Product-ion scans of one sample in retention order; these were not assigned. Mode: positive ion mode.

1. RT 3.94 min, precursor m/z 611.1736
60.0828: 2%
85.0316: 100%
144.1071: 1%
611.1796: 6%

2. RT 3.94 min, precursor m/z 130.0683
46.0483: 21%
46.9982: 21%
49.0747: 21%
50.0175: 21%
51.9764: 21%
52.9127: 21%
53.0426: 25%
56.0524: 50%
57.0352: 21%
62.9240: 21%
69.9468: 21%
70.0667: 100%
71.0525: 50%
74.9255: 21%
75.0605: 21%
77.0423: 50%
79.0548: 21%
81.0035: 21%
83.9015: 21%
84.0831: 50%
85.1081: 21%
86.9670: 21%
87.9079: 21%
102.0435: 25%
103.0597: 100%
120.0290: 25%
128.0496: 25%
130.0709: 100%

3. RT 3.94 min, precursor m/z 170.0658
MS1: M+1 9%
56.9652: 21%
65.0350: 4%
68.0556: 4%
70.0679: 4%
82.9823: 4%
90.0982: 4%
92.0536: 4%
93.0623: 4%
96.0716: 4%
102.0151: 4%
104.0608: 4%
108.9262: 4%
109.0802: 4%
115.0575: 100%
116.0516: 8%
120.0660: 4%
122.0917: 4%
124.0891: 4%
126.0458: 4%
128.0194: 4%
137.0329: 4%
141.0681: 4%
142.0714: 21%
143.0530: 4%
154.1124: 4%
159.0326: 4%
166.1863: 4%
170.0677: 29%

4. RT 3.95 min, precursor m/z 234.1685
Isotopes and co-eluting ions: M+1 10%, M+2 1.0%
43.0563: 2%
57.0342: 3%
58.0694: 1%
60.0806: 8%
61.0848: 1%
62.0895: 1%
71.0513: 2%
72.0546: 2%
84.0818: 1%
85.0317: 100%
86.0338: 50%
87.0339: 63%
111.0515: 1%
144.1055: 1%
145.1094: 1%
146.1116: 2%
155.0752: 1%
174.0884: 1%
175.0911: 1%
191.1653: 1%

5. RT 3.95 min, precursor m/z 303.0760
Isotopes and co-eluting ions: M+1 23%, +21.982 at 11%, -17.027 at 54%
56.9663: 9%
60.0850: 4%
65.9665: 4%
67.9815: 6%
81.9995: 9%
85.0330: 17%
86.0338: 11%
87.0339: 11%
98.9791: 9%
132.0870: 4%
147.0185: 4%
156.0164: 49%
168.0194: 4%
170.0438: 6%
171.0055: 11%
172.0196: 4%
184.0148: 9%
186.0296: 11%
195.0300: 9%
197.0449: 24%
199.0603: 11%
200.0132: 9%
204.0402: 18%
213.0446: 9%
225.0407: 9%
229.0323: 9%
243.0502: 100%
261.0735: 6%

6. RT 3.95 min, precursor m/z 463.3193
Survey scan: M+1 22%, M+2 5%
60.0828: 1%
85.0317: 5%
173.0867: 4%
232.1631: 100%

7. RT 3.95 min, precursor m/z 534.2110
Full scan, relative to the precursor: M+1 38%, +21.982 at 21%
60.0817: 1%
85.0291: 2%
120.0844: 1%
144.1055: 1%
166.0903: 2%
173.0885: 5%
188.0786: 1%
204.0402: 7%
218.1372: 1%
232.1631: 100%
351.1167: 2%
360.8852: 1%
368.0056: 1%
369.1280: 49%
387.1278: 1%
408.1442: 2%
474.0305: 1%

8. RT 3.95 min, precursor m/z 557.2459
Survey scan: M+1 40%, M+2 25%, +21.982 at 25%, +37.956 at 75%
115.9366: 3%
120.0829: 8%
130.0645: 3%
166.0903: 3%
188.0632: 5%
188.8522: 5%
204.0422: 5%
228.0125: 3%
244.0350: 8%
261.0781: 5%
263.0916: 3%
274.0936: 3%
275.3071: 3%
277.0541: 3%
326.0626: 5%
348.1132: 5%
353.1473: 5%
369.1306: 24%
373.9634: 3%
375.1329: 28%
377.4447: 3%
391.1171: 8%
392.1600: 100%
393.1319: 5%
410.1796: 5%
411.4529: 3%
484.1353: 8%
497.1096: 11%

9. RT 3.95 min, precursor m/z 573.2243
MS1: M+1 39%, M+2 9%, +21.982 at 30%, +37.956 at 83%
120.0844: 2%
166.0939: 4%
188.0766: 2%
205.1035: 4%
243.0568: 14%
261.0622: 1%
277.0588: 3%
342.1682: 1%
363.1232: 1%
369.1360: 2%
391.1171: 4%
392.1600: 2%
408.1442: 100%
447.1625: 1%

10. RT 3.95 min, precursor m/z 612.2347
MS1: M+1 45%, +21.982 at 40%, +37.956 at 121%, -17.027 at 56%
188.0805: 4%
205.1035: 6%
207.9107: 1%
221.0905: 1%
223.0927: 1%
227.0438: 1%
229.9052: 1%
243.0524: 17%
249.0174: 1%
272.1774: 1%
277.0635: 1%
283.0702: 3%
295.8979: 1%
300.9842: 1%
316.0707: 3%
355.0806: 3%
356.0823: 3%
357.0775: 4%
364.0746: 1%
367.9732: 1%
373.9715: 1%
391.1115: 3%
408.1414: 31%
427.1126: 3%
430.1328: 11%
447.1506: 100%
573.1555: 4%
573.6434: 3%

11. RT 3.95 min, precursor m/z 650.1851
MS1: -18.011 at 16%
121.1386: 2%
132.0094: 2%
153.1509: 2%
170.8016: 2%
185.8801: 2%
189.8346: 2%
216.8895: 2%
232.1588: 2%
238.2626: 2%
240.7660: 2%
251.9043: 2%
275.7527: 2%
281.0545: 2%
299.1583: 2%
304.8782: 2%
357.0854: 2%
363.9673: 2%
408.1385: 2%
419.2145: 9%
446.0992: 4%
447.1417: 9%
466.1296: 4%
485.1068: 6%
503.1124: 4%
611.6734: 4%
612.1775: 8%
648.1945: 4%
650.1782: 100%

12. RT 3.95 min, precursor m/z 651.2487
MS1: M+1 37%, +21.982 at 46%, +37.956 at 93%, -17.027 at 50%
50.0413: 3%
163.2032: 3%
188.0747: 3%
205.1116: 3%
226.0306: 3%
243.0612: 3%
258.7105: 3%
272.0800: 3%
316.0732: 3%
338.3289: 3%
365.6772: 3%
382.1418: 3%
401.0770: 3%
402.1219: 8%
405.2363: 3%
415.0984: 3%
417.3348: 3%
419.2117: 3%
420.2309: 5%
422.1605: 3%
430.1415: 11%
443.8995: 5%
445.7431: 3%
447.1506: 100%
456.4707: 3%
466.1326: 5%
467.1345: 5%
485.1191: 3%

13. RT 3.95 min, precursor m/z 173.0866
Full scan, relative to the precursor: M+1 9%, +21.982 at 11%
43.0554: 17%
44.0282: 14%
50.9411: 14%
53.9689: 14%
55.0584: 17%
55.9273: 17%
56.0735: 14%
56.9398: 14%
57.0607: 14%
57.8993: 14%
58.9444: 14%
59.0675: 14%
59.9075: 14%
60.0643: 14%
61.0705: 14%
63.0533: 14%
68.8965: 14%
69.0984: 14%
85.0330: 100%
108.8954: 14%
110.9419: 14%
112.8985: 17%
116.9663: 14%
118.0678: 33%
119.1407: 14%
120.9561: 14%
156.8338: 17%
164.8339: 17%

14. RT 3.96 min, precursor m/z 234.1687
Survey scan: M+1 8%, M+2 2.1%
41.0406: 1%
43.0535: 2%
57.0331: 2%
60.0817: 7%
61.0848: 1%
71.0489: 1%
72.0546: 2%
73.0554: 1%
85.0317: 100%
86.0338: 45%
87.0352: 73%
111.0471: 2%
144.1072: 1%
145.1127: 1%
146.1150: 1%
175.0893: 1%
234.1695: 1%

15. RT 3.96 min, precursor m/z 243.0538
58.0523: 10%
60.0817: 19%
65.9665: 29%
67.9838: 10%
71.0536: 19%
73.0229: 10%
79.9835: 10%
82.0008: 29%
85.0317: 100%
86.0338: 56%
87.0365: 76%
98.9805: 29%
100.9844: 19%
130.0645: 10%
131.0263: 10%
145.1212: 10%
146.1133: 10%
156.0164: 70%
160.0107: 10%
161.0773: 10%
168.0175: 19%
170.0329: 10%
174.0272: 19%
184.0090: 19%
186.0239: 10%
188.0477: 10%
197.0469: 29%
229.0344: 19%

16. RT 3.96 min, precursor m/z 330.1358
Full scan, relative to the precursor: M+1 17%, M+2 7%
58.0640: 2%
71.9294: 2%
80.9529: 2%
81.9944: 4%
91.0612: 2%
97.9903: 2%
98.9777: 100%
100.1163: 2%
116.9526: 2%
120.0798: 4%
127.0085: 9%
140.9846: 2%
144.1038: 2%
156.0147: 4%
159.0043: 2%
166.0831: 2%
182.9982: 33%
188.0632: 7%
190.0651: 4%
198.9830: 2%
201.0540: 4%
211.0350: 4%
220.7709: 2%
226.9633: 4%
229.0408: 9%
229.7688: 2%
230.1204: 2%
271.0633: 9%

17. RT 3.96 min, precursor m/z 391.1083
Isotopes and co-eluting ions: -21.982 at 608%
71.0880: 9%
94.9399: 9%
98.9805: 18%
120.0844: 9%
127.0038: 9%
149.0258: 100%
161.9543: 9%
180.0010: 18%
182.0128: 9%
183.0038: 37%
184.0052: 18%
188.0632: 9%
189.0551: 9%
202.9516: 9%
205.0733: 9%
210.9799: 9%
226.0158: 18%
226.9697: 9%
243.0546: 9%
244.0328: 27%
271.0587: 18%
272.0615: 9%
286.0026: 9%
290.1124: 18%
299.0441: 27%
300.0438: 37%
332.0433: 18%
373.0888: 18%

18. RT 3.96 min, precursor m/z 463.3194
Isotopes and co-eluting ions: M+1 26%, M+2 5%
85.0304: 4%
173.0867: 4%
232.1631: 100%

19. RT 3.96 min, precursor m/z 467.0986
85.0317: 3%
173.0867: 3%
232.1609: 100%
320.0257: 1%
376.0371: 3%
467.0980: 18%

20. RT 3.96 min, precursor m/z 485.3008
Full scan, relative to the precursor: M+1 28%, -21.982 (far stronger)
47.0522: 2%
107.0132: 2%
166.0903: 4%
168.1797: 2%
181.9654: 4%
188.0747: 2%
195.0653: 100%
202.9035: 2%
254.1465: 49%
264.9344: 2%
268.7752: 2%
278.7621: 2%
281.1676: 2%
296.0042: 2%
312.2545: 2%
314.9948: 2%
327.1598: 2%
334.0617: 2%
338.8565: 2%
353.0258: 2%
354.1622: 2%
369.1144: 2%
403.0468: 2%
409.1044: 2%
425.0877: 4%
444.0742: 4%
446.1319: 2%
467.1071: 8%

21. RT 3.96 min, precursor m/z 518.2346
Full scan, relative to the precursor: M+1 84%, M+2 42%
55.0000: 5%
166.0903: 5%
188.0651: 5%
195.0653: 22%
225.0175: 5%
238.2757: 5%
239.8336: 5%
250.8615: 5%
254.1488: 32%
256.1984: 5%
267.1005: 5%
271.0633: 5%
286.9755: 16%
308.1062: 5%
311.9442: 5%
321.7552: 5%
322.8931: 5%
335.1363: 16%
336.1095: 5%
343.1255: 5%
353.1500: 100%
356.7907: 5%
368.7770: 5%
371.1477: 16%
378.8357: 5%
394.0743: 5%
396.0995: 5%
397.6786: 5%

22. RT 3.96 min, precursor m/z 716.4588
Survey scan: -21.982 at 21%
44.9053: 3%
107.0088: 3%
166.0577: 3%
195.0693: 14%
235.1254: 3%
246.1758: 3%
247.8478: 3%
254.1443: 100%
270.2749: 3%
271.7927: 3%
291.7136: 3%
299.2069: 3%
353.1421: 8%
359.0800: 3%
397.2444: 3%
422.5042: 3%
430.0395: 6%
436.1111: 3%
451.3029: 3%
457.7146: 2%
485.3049: 21%
600.4293: 3%
615.4051: 3%
622.6816: 3%
656.1620: 3%
680.4265: 3%
696.4185: 3%
714.1501: 3%

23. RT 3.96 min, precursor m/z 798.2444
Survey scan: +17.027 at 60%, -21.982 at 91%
210.0378: 9%
249.0773: 5%
254.1465: 19%
340.0528: 5%
440.7428: 5%
462.5410: 5%
464.4441: 4%
468.0462: 4%
468.2164: 4%
472.4927: 4%
474.3580: 4%
485.3080: 5%
554.1511: 4%
560.0422: 4%
563.0361: 4%
565.7673: 4%
569.7388: 4%
571.0780: 4%
573.1420: 5%
633.1619: 9%
651.6627: 5%
656.1405: 5%
686.2052: 5%
716.2135: 9%
719.3160: 5%
738.1023: 5%
768.1957: 5%
798.2352: 100%

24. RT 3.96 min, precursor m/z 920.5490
133.0870: 7%
137.8220: 7%
160.8776: 7%
198.9612: 7%
244.0745: 7%
246.1978: 7%
252.8510: 7%
258.7738: 7%
364.2945: 7%
421.8631: 14%
458.2379: 20%
473.8316: 7%
556.2042: 7%
611.1591: 7%
632.5892: 7%
666.1682: 7%
689.3786: 100%
703.3860: 7%
713.1440: 7%
716.1420: 7%
740.0891: 7%
755.6736: 7%
783.2733: 7%
798.2392: 20%
832.4557: 7%
837.7639: 7%
838.1788: 7%
848.4839: 7%

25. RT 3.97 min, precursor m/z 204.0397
53.0416: 9%
55.9819: 9%
56.9652: 33%
58.9822: 9%
65.9688: 18%
67.9814: 100%
71.9532: 9%
72.9617: 9%
75.9471: 9%
81.0389: 9%
81.9982: 18%
83.0399: 9%
84.0431: 22%
96.0481: 18%
98.0640: 9%
102.0960: 9%
102.9740: 35%
112.0087: 9%
112.9836: 9%
118.0739: 9%
126.0615: 9%
130.0708: 18%
138.0630: 24%
144.9756: 18%
158.0346: 22%
159.0981: 13%
186.0314: 13%
190.0243: 45%

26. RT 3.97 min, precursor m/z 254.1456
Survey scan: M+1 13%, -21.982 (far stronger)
50.0632: 6%
53.9410: 12%
58.0662: 12%
67.9791: 12%
76.8931: 6%
79.9860: 6%
89.0354: 100%
91.0558: 6%
99.9827: 6%
100.1190: 12%
102.9726: 6%
107.0073: 6%
111.9597: 6%
116.0833: 6%
120.0813: 72%
121.0829: 6%
124.8652: 6%
125.0270: 6%
126.0252: 6%
136.0803: 6%
143.9756: 6%
144.1037: 6%
145.0500: 6%
147.1309: 6%
150.8706: 6%
151.1935: 6%
204.0381: 18%
219.1575: 12%

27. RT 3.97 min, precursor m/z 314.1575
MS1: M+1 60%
55.0437: 6%
57.0373: 12%
67.0599: 6%
79.0561: 12%
83.0002: 12%
89.0354: 12%
98.0695: 6%
98.9832: 6%
100.1148: 6%
103.0382: 12%
110.9197: 6%
116.9328: 6%
120.0859: 12%
121.0844: 6%
130.0724: 6%
139.0307: 18%
142.0763: 6%
143.0227: 24%
147.9964: 6%
157.0415: 6%
158.0840: 12%
160.0426: 6%
167.0261: 100%
183.1730: 6%
185.0418: 6%
192.0717: 6%
213.0691: 12%
214.9606: 12%

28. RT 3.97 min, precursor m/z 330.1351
98.9776: 100%
100.1162: 2%
111.1285: 1%
114.9535: 1%
116.9906: 1%
120.0813: 3%
123.0330: 1%
127.0100: 7%
128.8763: 1%
130.0708: 1%
132.0756: 1%
140.9879: 2%
154.9387: 2%
159.0007: 2%
169.0209: 2%
183.0038: 59%
188.0611: 4%
198.9789: 3%
201.0141: 2%
211.0369: 3%
216.9680: 2%
226.9653: 2%
228.0719: 2%
229.0428: 3%
242.0761: 2%
244.0415: 2%
271.0586: 7%
307.0069: 2%

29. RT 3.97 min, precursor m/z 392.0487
54.0639: 27%
98.9818: 27%
120.0844: 41%
149.0257: 41%
150.0379: 27%
154.9369: 27%
171.8316: 27%
182.0089: 27%
183.0019: 41%
188.0611: 55%
202.9695: 27%
226.9611: 27%
228.0146: 55%
232.9902: 27%
242.9537: 27%
244.0437: 27%
260.0027: 27%
263.0960: 27%
272.0660: 27%
274.9969: 41%
286.0239: 41%
288.0001: 27%
301.0572: 27%
302.0162: 41%
304.0296: 27%
320.0205: 100%
332.0252: 55%
375.1219: 41%

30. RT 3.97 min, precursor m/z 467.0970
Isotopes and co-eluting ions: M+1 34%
125.9495: 2%
142.0378: 2%
154.1158: 2%
166.0196: 2%
188.0766: 2%
191.8225: 2%
193.9422: 2%
195.0672: 2%
197.8743: 2%
234.1608: 2%
235.1705: 2%
238.8443: 2%
242.8990: 2%
243.0545: 7%
244.0546: 5%
253.7411: 2%
259.8192: 5%
262.1418: 2%
263.0732: 2%
270.8064: 2%
278.0209: 5%
315.0046: 5%
320.0205: 16%
325.0735: 2%
375.0375: 5%
376.0315: 21%
409.1412: 5%
467.1009: 100%

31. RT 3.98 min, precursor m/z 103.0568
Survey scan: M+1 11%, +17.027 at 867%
41.0415: 4%
42.0369: 2%
43.0249: 2%
43.9582: 4%
45.0570: 2%
49.0107: 2%
50.0145: 2%
51.0243: 28%
53.0416: 7%
55.0187: 2%
58.0694: 2%
58.9811: 2%
59.9314: 2%
60.9596: 2%
62.0031: 2%
64.0212: 2%
69.0026: 2%
72.9785: 2%
75.0276: 2%
75.9471: 2%
77.0410: 100%
77.9814: 2%
80.9795: 2%
82.8953: 2%
89.9261: 2%
93.8707: 2%
95.0193: 2%
103.0596: 9%

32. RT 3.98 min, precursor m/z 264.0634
56.9662: 23%
65.9676: 8%
67.9814: 100%
72.9593: 9%
81.9994: 11%
83.9761: 6%
84.9578: 3%
91.0558: 5%
98.9776: 38%
115.0605: 3%
118.0677: 9%
143.0765: 8%
145.0027: 6%
146.0691: 5%
147.0150: 31%
150.0001: 5%
158.0363: 11%
160.0479: 18%
160.9952: 6%
172.0140: 6%
174.0271: 11%
176.0408: 32%
178.0603: 5%
186.0295: 42%
190.0224: 36%
204.0381: 51%
205.0129: 5%
208.0343: 5%

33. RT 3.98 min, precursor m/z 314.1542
56.9673: 15%
67.9826: 31%
98.9776: 31%
101.0097: 15%
111.0041: 15%
128.9608: 15%
133.0627: 15%
139.0290: 31%
143.0261: 31%
144.9722: 15%
147.0235: 15%
158.0787: 15%
162.8855: 15%
167.0243: 100%
172.0140: 15%
174.0197: 15%
174.9553: 15%
176.0482: 15%
182.0677: 31%
182.9943: 15%
185.0399: 15%
186.0238: 46%
190.0224: 31%
204.0361: 46%
211.0349: 15%
213.0383: 15%
222.0485: 15%
224.0003: 15%

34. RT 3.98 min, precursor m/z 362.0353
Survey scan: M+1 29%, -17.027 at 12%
48.0669: 7%
98.9776: 14%
130.0388: 7%
154.9474: 7%
158.0805: 7%
167.0225: 7%
172.9516: 7%
182.9867: 7%
189.0859: 7%
190.2026: 7%
193.2207: 7%
198.9433: 7%
204.0421: 14%
213.0629: 7%
214.0056: 7%
214.9647: 100%
216.9577: 7%
223.9541: 7%
232.9709: 14%
240.9906: 7%
242.9362: 7%
244.0590: 14%
260.9599: 21%
269.9814: 28%
270.9753: 47%
271.9918: 7%
274.9946: 7%
303.0038: 14%

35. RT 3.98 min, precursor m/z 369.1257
55.9840: 1%
56.9662: 5%
65.9676: 1%
67.9814: 7%
72.9629: 2%
82.0020: 2%
83.9787: 1%
120.0813: 3%
132.9994: 2%
145.0094: 1%
147.0133: 9%
150.0018: 2%
158.0293: 2%
160.0497: 4%
160.9988: 2%
166.0920: 2%
174.0290: 3%
176.0426: 13%
186.0276: 12%
190.0243: 3%
198.9690: 2%
204.0401: 100%
214.9647: 9%
222.0506: 7%
236.9411: 6%
286.9825: 3%
308.9825: 3%
351.1139: 2%

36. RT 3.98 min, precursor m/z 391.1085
56.9684: 6%
57.0734: 6%
71.0844: 6%
98.9804: 6%
111.9225: 6%
149.0292: 58%
155.1032: 3%
157.0873: 3%
160.0479: 6%
166.0866: 6%
167.0406: 6%
176.0482: 6%
183.0000: 12%
184.0204: 3%
186.0276: 6%
187.0238: 6%
198.9829: 6%
204.0381: 21%
227.1474: 6%
243.0589: 6%
244.0349: 16%
271.0609: 6%
272.0567: 6%
299.0488: 6%
300.0534: 23%
332.0329: 6%
373.1022: 9%
391.1086: 100%

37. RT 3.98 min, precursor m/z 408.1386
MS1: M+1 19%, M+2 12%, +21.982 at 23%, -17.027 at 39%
56.9662: 2%
156.0181: 4%
163.9797: 2%
170.0273: 2%
176.1191: 2%
184.0147: 4%
186.0295: 3%
187.0353: 2%
188.0766: 2%
195.0280: 2%
197.0429: 4%
199.0682: 2%
200.0052: 2%
200.9802: 2%
204.0401: 20%
208.1012: 2%
213.0383: 2%
225.0385: 2%
243.0501: 100%
261.0666: 6%
277.0727: 3%
304.0419: 2%
306.9872: 2%
347.1199: 2%
363.1177: 6%
391.1197: 4%

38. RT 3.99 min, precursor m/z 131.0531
40.9282: 3%
42.0360: 3%
43.0545: 3%
44.0384: 6%
49.0078: 3%
49.9926: 3%
51.0254: 6%
53.0427: 6%
53.9524: 3%
57.0682: 6%
61.0573: 6%
70.0679: 6%
71.0714: 16%
75.0119: 3%
77.0398: 75%
78.0509: 3%
78.9924: 3%
84.8788: 3%
85.0433: 3%
86.0638: 3%
88.1136: 3%
102.0464: 6%
103.0554: 100%
104.0622: 6%
105.0466: 9%
112.9299: 6%
119.0947: 6%
126.0127: 6%

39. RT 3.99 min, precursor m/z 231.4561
43.0554: 1%
57.0352: 1%
60.0817: 4%
71.0501: 1%
85.0317: 100%
144.1055: 1%

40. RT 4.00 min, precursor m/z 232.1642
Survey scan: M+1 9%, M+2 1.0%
60.0828: 3%
85.0317: 100%
144.1072: 1%

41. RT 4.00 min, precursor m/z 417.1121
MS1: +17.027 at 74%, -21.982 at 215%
98.9833: 21%
121.0829: 14%
129.0551: 14%
140.1649: 7%
155.9375: 7%
157.0803: 7%
162.0777: 7%
167.0934: 7%
169.8295: 7%
171.0202: 14%
210.0277: 14%
214.9587: 21%
226.0222: 28%
228.0126: 14%
244.0372: 21%
258.9751: 21%
282.0072: 14%
286.1477: 14%
301.0574: 74%
304.0446: 21%
311.0439: 35%
355.0700: 21%
357.0988: 21%
373.0862: 100%
376.0727: 14%
399.0897: 14%
401.0658: 14%
413.0281: 14%

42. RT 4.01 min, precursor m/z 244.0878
60.0805: 7%
69.0714: 7%
82.0159: 7%
82.9988: 17%
85.0302: 17%
94.0463: 7%
95.0260: 17%
98.9817: 7%
101.0096: 42%
101.9525: 7%
102.9454: 3%
107.0246: 3%
108.8615: 3%
110.0465: 3%
111.0054: 14%
112.0547: 100%
112.8580: 3%
118.0920: 3%
120.0842: 3%
124.0325: 7%
125.0425: 3%
126.0440: 3%
127.1018: 3%
130.0755: 7%
157.0800: 7%
204.0419: 7%
226.0788: 10%
244.0917: 24%

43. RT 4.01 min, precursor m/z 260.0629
54.9874: 1%
84.0443: 2%
85.0302: 1%
95.0849: 1%
98.9775: 100%
116.9889: 2%
146.0264: 1%
157.0483: 3%
159.0005: 2%
163.0881: 1%
170.0179: 1%
185.0454: 1%
216.0641: 1%

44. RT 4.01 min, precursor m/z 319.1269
84.0430: 28%
98.9761: 100%
110.0465: 41%
115.0423: 28%
120.0842: 28%
138.0562: 41%
139.0106: 14%
143.1082: 14%
144.8147: 14%
149.0650: 14%
154.0389: 14%
154.9350: 28%
155.1205: 14%
157.0518: 14%
158.9952: 14%
160.9540: 14%
167.9371: 41%
168.9238: 14%
169.9849: 14%
172.0599: 14%
174.0158: 14%
176.1394: 28%
188.0609: 41%
202.1172: 28%
229.1255: 41%
257.1166: 55%
276.2098: 28%
306.2756: 28%

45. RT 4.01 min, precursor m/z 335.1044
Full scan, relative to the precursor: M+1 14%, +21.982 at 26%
56.9641: 2%
67.9825: 2%
81.9981: 2%
97.9929: 13%
113.9880: 1%
120.0812: 1%
126.0251: 27%
142.0242: 1%
147.0182: 2%
161.0021: 1%
170.0179: 100%
176.0368: 3%
186.0331: 2%
188.0282: 3%
204.0399: 13%
335.1049: 2%

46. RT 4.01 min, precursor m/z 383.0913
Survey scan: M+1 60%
97.9915: 34%
159.1210: 11%
166.1063: 11%
169.8127: 11%
170.0161: 67%
172.0451: 11%
175.9287: 11%
176.0424: 11%
178.9257: 11%
179.0423: 11%
180.9901: 22%
191.9995: 79%
210.0130: 99%
238.9700: 22%
241.0056: 22%
251.0414: 22%
252.0088: 22%
267.0403: 66%
270.0180: 74%
277.0279: 22%
292.9867: 22%
295.0374: 22%
321.0442: 22%
323.0669: 56%
325.0655: 34%
339.0629: 100%
342.0454: 22%
365.1071: 22%

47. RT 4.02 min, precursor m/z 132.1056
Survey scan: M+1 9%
41.0396: 23%
43.0553: 41%
44.0505: 100%
69.0726: 2%
86.0988: 19%

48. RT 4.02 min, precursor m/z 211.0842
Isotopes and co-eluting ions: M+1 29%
43.0193: 2%
44.0495: 4%
54.9874: 2%
56.9651: 34%
60.0511: 2%
67.9802: 2%
79.9771: 2%
81.0021: 4%
81.9981: 21%
82.9809: 2%
86.1001: 14%
95.0602: 2%
96.9993: 4%
97.9929: 100%
98.9677: 2%
100.9955: 9%
108.0185: 5%
110.9862: 4%
115.9999: 4%
122.0325: 4%
124.0122: 5%
126.0282: 23%
128.9910: 4%
136.0457: 2%
137.9208: 2%
140.0565: 4%
169.0737: 4%
170.0197: 9%

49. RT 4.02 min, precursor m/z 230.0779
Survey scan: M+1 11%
40.9722: 2%
54.9863: 6%
56.9641: 14%
71.9531: 4%
72.9616: 2%
79.9645: 2%
81.9993: 8%
82.9860: 2%
85.0315: 2%
86.0988: 2%
97.9943: 26%
98.9775: 100%
99.9629: 2%
100.9912: 8%
108.0170: 4%
109.0360: 2%
110.9773: 2%
112.9596: 2%
113.9895: 2%
116.0741: 4%
122.0356: 8%
124.0466: 8%
126.0282: 10%
128.9910: 4%
140.0465: 4%
153.0272: 6%
170.0564: 6%
171.0401: 4%

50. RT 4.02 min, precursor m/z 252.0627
43.0193: 7%
54.9863: 7%
56.9662: 100%
72.9616: 7%
81.9993: 13%
82.9847: 10%
83.9799: 7%
84.9628: 7%
86.1001: 7%
96.9993: 7%
97.9929: 74%
98.9803: 13%
100.9969: 16%
108.0141: 23%
110.9773: 7%
113.9970: 7%
122.0310: 10%
124.0482: 30%
125.0394: 7%
126.0251: 100%
128.9910: 21%
140.0398: 24%
153.0706: 10%
155.1240: 10%
166.1263: 10%
170.0179: 90%
178.0976: 10%
179.0836: 10%

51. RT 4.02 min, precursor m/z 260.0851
54.9884: 1%
56.9683: 3%
71.9519: 3%
75.0446: 1%
78.9785: 1%
81.0173: 1%
81.9993: 1%
82.9822: 1%
86.0962: 1%
94.0027: 1%
97.9971: 3%
98.9761: 100%
100.9842: 1%
112.0220: 1%
116.9920: 1%
123.0593: 1%
124.0482: 4%
126.0282: 1%
128.9942: 1%
129.8784: 1%
130.0562: 1%
152.0378: 1%
156.0285: 1%
157.0501: 4%
158.9969: 4%
170.0509: 3%
177.0433: 1%
188.0667: 1%

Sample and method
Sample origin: Homo sapiens
Instrument: ABI Sciex 6600 TripleTOF
Preparation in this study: Cells extracted with acetonitrile:methanol:water 2:2:1 with labeled internal standards, homogenized, sonicated, dried, reconstituted in 50% acetonitrile; HILIC (BEH Amide) UPLC with TripleTOF 6600 IDA, positive mode.
This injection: strain: MCF-7; material: breast cancer cells; genotype: wild type; chromatography: Reversed phase; ACQUITY UPLC BEH Amide (100 x 2.1mm,1.7um)
Data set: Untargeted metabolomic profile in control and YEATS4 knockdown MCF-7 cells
